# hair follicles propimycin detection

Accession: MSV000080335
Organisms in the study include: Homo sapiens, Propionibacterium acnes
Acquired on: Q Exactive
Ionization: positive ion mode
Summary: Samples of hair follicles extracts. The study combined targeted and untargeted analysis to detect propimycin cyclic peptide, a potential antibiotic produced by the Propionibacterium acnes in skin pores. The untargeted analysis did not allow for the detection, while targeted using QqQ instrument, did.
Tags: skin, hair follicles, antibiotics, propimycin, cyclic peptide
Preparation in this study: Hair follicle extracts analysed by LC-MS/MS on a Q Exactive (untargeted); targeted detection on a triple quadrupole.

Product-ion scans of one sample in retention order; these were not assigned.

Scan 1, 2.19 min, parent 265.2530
major, over 50%: 95.0856; 81.0701; 265.2569; 109.1012
moderate, 10 to 50%: 83.0858; 97.1012; 121.1027; 93.0708; 247.2459; 123.1182; 149.1345; 237.9123; 107.0866; 135.1181; 98.9848; 85.1017; 119.0868; 79.0551; 147.1184; 137.1333; 133.1026; 111.1180
minor, up to 10%: 248.2455; 111.0816; 229.1979; 135.0040; 163.1499; 161.1337; 95.0502; 97.0658; 247.2228; 209.1199; 98.1050; 99.0449; 189.1669; 177.1665

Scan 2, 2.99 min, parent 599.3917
major, over 50%: 102.0914; 599.3905
moderate, 10 to 50%: 216.1234; 84.0809; 184.1694; 298.2012; 123.1184; 202.1077; 385.2692
minor, up to 10%: 159.0675; 103.0956; 128.1083; 81.0706

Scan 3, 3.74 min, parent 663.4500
major, over 50%: 495.2667; 439.2032; 264.2680; 551.3283
moderate, 10 to 50%: 383.1416; 184.0734; 496.2695; 552.3372; 607.3893; 327.0794; 440.2147; 608.4080; 265.2762
minor, up to 10%: 384.1524; 513.5521; 550.0272; 482.1498; 89.0598

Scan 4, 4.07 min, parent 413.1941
major, over 50%: 413.1933
minor, up to 10%: 119.0866; 184.0741; 86.0972; 331.2203; 350.3860; 146.0549

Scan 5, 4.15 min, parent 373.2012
major, over 50%: 151.0755
moderate, 10 to 50%: 340.1672
minor, up to 10%: 152.0809; 165.0934; 177.0936; 341.1763; 163.0772

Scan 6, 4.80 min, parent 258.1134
major, over 50%: 95.0342; 258.1132; 152.0684; 150.0891
moderate, 10 to 50%: 194.1151; 137.0815; 178.1204; 108.0432; 136.0750; 127.0253; 172.9547; 169.0734; 95.0867
minor, up to 10%: 109.1020; 153.0728; 211.1208; 190.9656; 195.1217; 96.0382; 81.0704; 123.1176; 129.9889; 117.9358; 121.1021

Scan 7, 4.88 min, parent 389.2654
major, over 50%: 232.1189
moderate, 10 to 50%: 149.0234; 233.1220
minor, up to 10%: 215.0834; 159.0208; 176.0563; 234.1148; 167.0342; 389.2661

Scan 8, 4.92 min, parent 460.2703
major, over 50%: 119.0855
moderate, 10 to 50%: 135.0804; 120.0888
minor, up to 10%: 107.0868

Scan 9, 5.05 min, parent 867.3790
major, over 50%: 453.1788; 437.1936
moderate, 10 to 50%: 454.1824; 438.1974
minor, up to 10%: 84.0817; 184.0758; 455.1792

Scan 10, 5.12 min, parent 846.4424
major, over 50%: 119.0855
moderate, 10 to 50%: 135.0803; 415.2113
minor, up to 10%: 120.0888; 107.0855; 281.1378; 416.2148; 129.0545

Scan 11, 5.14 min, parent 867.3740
major, over 50%: 453.1671
moderate, 10 to 50%: 454.1706; 437.1934
minor, up to 10%: 438.1967; 455.1682

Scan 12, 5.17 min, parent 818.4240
major, over 50%: 119.0855
moderate, 10 to 50%: 135.0804; 415.2115
minor, up to 10%: 120.0888; 331.1301; 281.1378; 416.2148; 387.1932; 107.0855; 136.0838

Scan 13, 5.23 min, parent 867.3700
major, over 50%: 453.1673
moderate, 10 to 50%: 454.1707; 437.1935
minor, up to 10%: 455.1678; 438.1967

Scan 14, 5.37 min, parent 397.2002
major, over 50%: 119.0856
moderate, 10 to 50%: 184.0733; 264.2683; 120.0888
minor, up to 10%: 133.0650; 379.3144

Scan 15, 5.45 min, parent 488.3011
major, over 50%: 119.0856
moderate, 10 to 50%: 419.1782; 135.0805; 120.0890; 420.1810
minor, up to 10%: 437.1903; 442.1936; 75.1006; 401.1768; 107.0868; 415.2191

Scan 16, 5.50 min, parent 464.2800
major, over 50%: 464.2796; 215.1280; 271.1902
moderate, 10 to 50%: 125.0963; 97.1012; 272.1935; 216.1315
minor, up to 10%: 189.1126; 107.0858; 220.1154; 215.0992; 194.0988; 83.0864; 447.2147; 135.0822; 119.0867

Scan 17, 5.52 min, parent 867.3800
major, over 50%: 453.1669
moderate, 10 to 50%: 454.1706; 451.2095; 452.2115; 437.1919
minor, up to 10%: 455.1759; 184.0748

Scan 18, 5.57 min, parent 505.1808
major, over 50%: 437.1936
moderate, 10 to 50%: 438.1966; 365.3052
minor, up to 10%: 119.0869; 232.1226; 303.1245; 439.2095; 95.0865

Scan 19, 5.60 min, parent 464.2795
major, over 50%: 464.2795; 215.1279; 271.1901
moderate, 10 to 50%: 125.0960; 216.1310; 97.1012
minor, up to 10%: 272.1937; 107.0857; 83.0856; 189.1125; 220.1123; 194.0961

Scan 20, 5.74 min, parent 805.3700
major, over 50%: 437.1934
moderate, 10 to 50%: 438.1967; 184.0733
minor, up to 10%: 303.1191; 605.5511; 606.5552; 95.0858

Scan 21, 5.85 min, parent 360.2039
major, over 50%: 206.1031
moderate, 10 to 50%: 101.0597; 172.1155; 116.0528; 95.0855; 207.1065
minor, up to 10%: 360.2012; 208.1022; 155.1082; 109.1020

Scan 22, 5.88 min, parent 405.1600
major, over 50%: 349.0967
moderate, 10 to 50%: 175.0154; 293.0332; 350.0999; 351.0938; 184.0734; 119.0259; 83.0492
minor, up to 10%: 295.0304; 264.2689; 294.0377; 227.0504; 231.0817; 117.0558; 86.0973

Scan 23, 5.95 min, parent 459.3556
major, over 50%: 459.3557; 119.0855
moderate, 10 to 50%: 135.0804
minor, up to 10%: 120.0888; 415.2186; 107.0868; 133.0663

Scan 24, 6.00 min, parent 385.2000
major, over 50%: 133.0648
moderate, 10 to 50%: 368.3892; 184.0734; 134.0681
minor, up to 10%: 119.0869; 264.2681; 132.1035; 81.0708; 331.1369; 338.3840; 95.0864; 123.1183; 350.3847; 109.1026; 120.0589; 251.1320

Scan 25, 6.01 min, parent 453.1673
major, over 50%: 453.1670
minor, up to 10%: 339.2940; 119.0865; 95.0861; 413.2722; 313.2778; 89.0604; 155.0125; 317.2078; 83.0863; 109.1019; 210.9232; 386.4147

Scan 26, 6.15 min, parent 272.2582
major, over 50%: 244.2633
moderate, 10 to 50%: 90.0550; 254.2478; 85.1013; 245.2666; 95.0855; 109.1012; 81.0699; 123.1164
minor, up to 10%: 83.0864; 217.1987; 254.2874; 149.1346; 97.1022; 107.0866; 137.1341; 135.1186; 255.2544; 121.1025; 147.1185; 161.1347; 163.1501; 175.1503; 111.1179; 244.2403

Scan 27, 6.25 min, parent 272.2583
major, over 50%: 244.2633
moderate, 10 to 50%: 254.2475; 245.2664; 90.0550
minor, up to 10%: 85.1012; 95.0856; 255.2512; 109.1012; 81.0701; 123.1182; 244.2399; 244.2287; 121.1013; 149.1342; 255.1782

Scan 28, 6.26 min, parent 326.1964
major, over 50%: 171.0139; 237.0972
moderate, 10 to 50%: 303.1798; 155.0190; 304.1815; 172.0137; 221.1025
minor, up to 10%: 153.0033; 238.0984; 219.0866; 305.1779; 173.0112

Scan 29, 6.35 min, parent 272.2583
major, over 50%: 244.2634; 272.2624
moderate, 10 to 50%: 254.2476; 245.2666
minor, up to 10%: 95.0855; 255.2515; 226.2527; 81.0701; 109.1011; 85.1013; 123.1165; 97.1012

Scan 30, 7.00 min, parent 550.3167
major, over 50%: 119.0856
moderate, 10 to 50%: 133.0648; 237.1639
minor, up to 10%: 120.0889; 135.0805; 129.0547
